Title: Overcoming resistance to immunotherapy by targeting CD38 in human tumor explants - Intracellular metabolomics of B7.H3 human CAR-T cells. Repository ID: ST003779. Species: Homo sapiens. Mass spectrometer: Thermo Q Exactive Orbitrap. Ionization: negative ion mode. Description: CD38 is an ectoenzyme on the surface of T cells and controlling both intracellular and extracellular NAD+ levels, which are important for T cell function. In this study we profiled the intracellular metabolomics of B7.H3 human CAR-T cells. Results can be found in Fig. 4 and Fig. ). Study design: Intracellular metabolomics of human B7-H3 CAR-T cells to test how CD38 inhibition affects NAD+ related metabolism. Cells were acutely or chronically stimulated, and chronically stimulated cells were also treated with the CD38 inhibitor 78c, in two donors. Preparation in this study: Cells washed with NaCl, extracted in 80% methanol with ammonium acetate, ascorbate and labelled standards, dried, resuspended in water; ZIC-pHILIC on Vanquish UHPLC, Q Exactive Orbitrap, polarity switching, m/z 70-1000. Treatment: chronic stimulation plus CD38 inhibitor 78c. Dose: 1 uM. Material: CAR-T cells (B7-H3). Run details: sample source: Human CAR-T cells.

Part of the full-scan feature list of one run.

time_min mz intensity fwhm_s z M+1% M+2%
13.08 116.978 1.9e5 19 - - -
13.10 244.929 1.4e5 21 - - -
13.12 138.965 2.7e5 20 - - -
13.14 256.955 1.6e5 15 - - -
13.18 381.031 5.1e5 15 1 12 -
13.22 276.931 5.1e5 267 - - -
13.22 315.035 1.8e5 37 - - -
13.26 361.041 5.4e5 14 1 15 -
13.30 240.053 4.4e5 11 - - -
13.32 149.027 2.1e5 12 - - -
13.38 321.046 4.1e5 14 1 14 -
13.38 187.996 2.0e5 11 - - -
13.40 159.030 9.0e5 12 1 5 -
13.44 213.004 1.6e5 15 - - -
13.46 204.999 7.8e5 18 - - -
13.46 313.003 5.0e5 89 - - -
13.46 99.009 3.5e5 32 - - -
13.46 94.993 2.4e5 33 - - -
13.46 240.870 1.9e5 25 - - -
13.46 245.030 1.6e5 19 - - -
13.52 303.035 1.8e5 19 - - -
13.52 285.025 1.4e5 24 - - -
13.54 161.009 8.2e5 28 - - -
13.56 124.988 9.0e5 12 1 5 -
13.56 185.009 2.9e5 17 - - -
13.56 175.024 2.2e5 49 - - -
13.56 259.045 1.4e5 20 - - -
13.57 349.041 1.7e5 14 - - -
13.59 145.098 2.2e5 19 - - -
13.61 173.009 4.9e5 84 - - -
13.61 312.007 1.4e5 89 - - -
13.63 233.030 4.9e5 14 1 11 -
13.63 288.949 4.8e5 80 - - -
13.63 277.020 4.8e5 14 1 11 -
13.63 327.077 4.4e5 17 1 9 -
13.63 103.003 2.3e5 27 - - -
13.65 279.035 1.8e5 15 - - -
13.65 241.964 1.5e5 276 - - -
13.67 217.035 6.4e5 14 1 8 -
13.69 76.970 1.1e6 211 - - -
